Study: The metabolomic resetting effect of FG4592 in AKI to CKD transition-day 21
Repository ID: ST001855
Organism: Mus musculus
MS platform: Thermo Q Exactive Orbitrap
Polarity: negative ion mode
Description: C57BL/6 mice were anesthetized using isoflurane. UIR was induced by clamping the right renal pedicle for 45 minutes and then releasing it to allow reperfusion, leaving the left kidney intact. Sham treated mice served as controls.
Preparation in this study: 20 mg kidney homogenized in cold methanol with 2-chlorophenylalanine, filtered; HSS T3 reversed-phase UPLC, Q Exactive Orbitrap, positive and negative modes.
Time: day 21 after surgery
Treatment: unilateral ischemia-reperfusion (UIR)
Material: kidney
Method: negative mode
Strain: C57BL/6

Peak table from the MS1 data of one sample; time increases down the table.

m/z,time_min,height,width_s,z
405.205,10.14,5.0e4,10,-
305.179,10.14,4.0e4,8,-
347.011,10.14,3.6e4,25,-
137.023,10.15,3.4e5,322,-
275.097,10.15,1.0e5,4,-
310.203,10.15,4.3e4,3,-
369.229,10.15,3.1e5,10,1
553.339,10.15,1.7e5,7,1
124.998,10.15,4.0e4,42,-
432.224,10.16,8.4e4,11,-
498.290,10.16,3.8e4,4,-
380.975,10.17,5.5e4,5,-
116.070,10.18,7.9e5,6,-
476.183,10.18,2.9e5,12,1
387.195,10.18,1.7e5,9,1
242.140,10.18,1.1e5,4,-
599.345,10.18,6.5e4,7,1
361.210,10.18,6.3e4,3,-
125.898,10.18,3.5e4,14,-
414.214,10.19,3.6e5,9,1
333.207,10.19,1.2e5,10,1
315.197,10.20,8.1e4,9,-
119.946,10.21,5.6e4,48,-
135.893,10.22,3.1e5,5,-
126.029,10.22,1.5e5,16,-
183.102,10.22,6.7e4,18,-
464.302,10.22,5.1e4,3,-
124.014,10.22,4.3e4,39,-
209.085,10.22,3.8e4,3,-
407.280,10.22,3.4e4,8,-
116.070,10.22,7.9e5,7,-
453.286,10.22,1.2e5,9,1
240.160,10.22,7.0e4,5,-
451.144,10.23,5.6e4,9,1
136.890,10.24,7.9e5,6,-
130.050,10.24,2.7e5,25,-
316.123,10.24,6.6e4,5,-
288.044,10.25,2.1e5,17,-
154.946,10.25,1.4e5,27,-
352.036,10.25,1.2e5,15,-
225.113,10.25,4.9e4,29,-
289.042,10.27,1.3e5,18,-
512.269,10.27,1.1e5,6,1
226.144,10.27,7.9e4,4,-
277.145,10.27,6.2e4,7,-
267.116,10.27,3.9e4,4,-
151.039,10.28,2.3e5,6,-
402.996,10.28,3.8e4,17,-
371.006,10.28,3.8e4,12,-
252.161,10.29,5.6e4,4,-
325.018,10.29,5.8e5,30,-
117.018,10.29,2.9e5,4,-
324.021,10.29,2.0e5,28,-
353.234,10.29,1.5e5,8,-
326.018,10.29,7.8e4,20,-
369.967,10.29,3.6e4,9,-
599.757,10.29,3.5e4,4,-
146.965,10.30,2.0e5,16,-
386.970,10.30,1.3e5,8,1
180.972,10.30,3.5e4,21,-
376.104,10.32,4.3e4,3,-
498.290,10.33,7.3e5,5,1
129.974,10.33,6.0e4,47,-
135.893,10.35,3.7e5,3,-
281.143,10.35,7.2e4,3,-
116.070,10.35,7.8e5,5,-
252.073,10.36,5.1e4,4,-
136.998,10.37,3.1e5,46,-
115.919,10.37,3.0e5,52,-
301.121,10.37,1.7e5,9,1
213.113,10.37,6.0e4,17,-
179.034,10.37,4.5e4,10,-
197.118,10.37,3.6e4,7,-
315.161,10.38,5.9e4,10,-
246.153,10.38,4.7e4,4,-
169.833,10.39,1.4e5,4,-
167.836,10.39,1.3e5,4,-
153.867,10.39,9.2e4,4,-
536.268,10.39,6.8e4,4,-
171.830,10.39,6.7e4,3,-
155.864,10.39,6.3e4,4,-
213.879,10.39,5.5e4,4,-
128.572,10.39,5.3e4,3,-
122.023,10.41,5.1e5,54,-
582.273,10.41,3.3e5,4,1
125.034,10.41,3.1e5,27,-
572.244,10.41,1.3e5,5,1
650.261,10.41,8.8e4,4,-
599.264,10.41,8.3e4,5,-
614.211,10.41,7.7e4,3,-
387.195,10.41,4.4e4,7,-
654.203,10.41,3.6e4,3,-
640.231,10.41,3.5e4,3,-
134.046,10.42,5.7e5,7,-
117.018,10.42,3.4e5,28,-
144.065,10.42,2.7e5,35,-
129.054,10.42,2.1e5,46,-
133.049,10.42,1.2e5,332,-
241.039,10.42,9.5e4,3,-
414.214,10.42,9.1e4,7,-
496.275,10.42,7.1e4,5,-
157.049,10.42,4.8e4,162,-
512.269,10.42,3.6e4,5,-
223.028,10.43,1.8e5,4,-
201.149,10.43,1.1e5,16,-
264.124,10.44,6.5e4,5,-
112.984,10.45,8.2e5,9,-
270.171,10.45,1.3e5,8,-
273.044,10.45,4.5e4,4,-
226.144,10.45,4.0e4,4,-
366.139,10.45,3.6e4,4,-
426.196,10.48,4.9e4,3,-
135.893,10.49,3.9e5,8,-
255.067,10.50,1.9e5,3,-
114.055,10.50,4.0e5,19,-
124.039,10.50,3.8e5,399,-
125.899,10.50,3.5e4,18,-
180.972,10.50,3.5e4,10,-
88.039,10.52,2.9e5,53,-
283.061,10.52,1.9e5,3,1
344.979,10.52,8.1e4,4,-
235.953,10.52,7.2e4,30,-
240.160,10.52,6.3e4,4,-
285.135,10.52,4.1e4,5,-
280.983,10.53,6.9e4,4,-
129.974,10.53,6.4e4,10,-
251.096,10.53,6.4e4,4,-
126.904,10.54,1.8e5,131,-
119.946,10.54,7.4e4,11,-
252.160,10.54,6.8e4,6,-
189.041,10.54,3.6e4,9,-
146.965,10.55,3.0e5,11,-
403.189,10.56,9.7e4,4,1
150.000,10.56,3.7e5,4,-
228.160,10.56,9.9e4,4,-
362.077,10.56,3.8e4,3,-
134.046,10.57,6.0e5,2,-
131.034,10.57,3.3e5,391,-
125.034,10.57,2.8e5,6,-
116.034,10.57,2.7e5,282,-
192.037,10.57,3.5e4,30,-
112.984,10.58,7.8e5,3,-
142.050,10.58,4.5e5,115,-
135.893,10.58,4.2e5,6,-
130.050,10.58,2.7e5,9,1
360.185,10.59,8.8e4,6,-
125.899,10.59,3.6e4,7,-
125.034,10.60,2.7e5,5,-
349.003,10.61,5.3e4,5,-
441.160,10.62,5.8e5,4,-
294.063,10.62,5.6e5,6,1
277.073,10.62,4.2e5,6,1
497.138,10.62,3.4e5,5,1
383.051,10.62,2.1e5,5,-
453.286,10.62,1.9e5,9,1
169.833,10.62,1.1e5,7,-
167.836,10.62,1.0e5,6,-
199.804,10.62,8.4e4,4,-
216.853,10.62,8.1e4,6,-
484.186,10.62,7.2e4,4,-
345.060,10.62,6.3e4,5,-
159.084,10.62,5.8e4,27,-
269.041,10.62,5.6e4,5,-
155.864,10.62,5.3e4,8,-
551.202,10.62,4.5e4,3,-
95.950,10.62,3.5e4,3,-
562.934,10.64,7.6e5,5,-
114.055,10.64,3.9e5,9,-
526.976,10.64,2.1e5,3,-
267.044,10.64,1.9e5,6,-
309.011,10.64,1.7e5,4,-
197.807,10.64,1.6e5,4,-
329.234,10.64,1.5e5,22,-
195.810,10.64,1.3e5,5,-
153.867,10.64,1.1e5,6,-
96.958,10.64,9.6e4,5,-
496.274,10.64,7.3e4,5,-
171.830,10.64,6.5e4,5,-
381.876,10.64,4.3e4,5,-
177.030,10.64,3.6e4,23,-
159.978,10.64,3.5e4,5,-
415.837,10.66,4.8e5,5,-
417.834,10.66,4.1e5,5,-
390.815,10.66,2.3e5,5,-
388.818,10.66,2.1e5,5,-
413.840,10.66,2.1e5,5,-
419.831,10.66,1.9e5,3,-
142.923,10.66,1.8e5,12,-
115.013,10.66,1.5e5,5,-
392.812,10.66,1.3e5,3,-
386.821,10.66,1.0e5,3,-
190.014,10.66,6.9e4,144,-
470.777,10.66,5.8e4,4,-
407.281,10.70,4.6e4,8,-
285.135,10.70,4.0e4,5,-
112.984,10.71,7.8e5,9,-
221.085,10.71,1.2e5,4,-
275.096,10.71,1.1e5,5,-
152.045,10.71,3.6e4,23,-
116.070,10.72,8.7e5,8,-
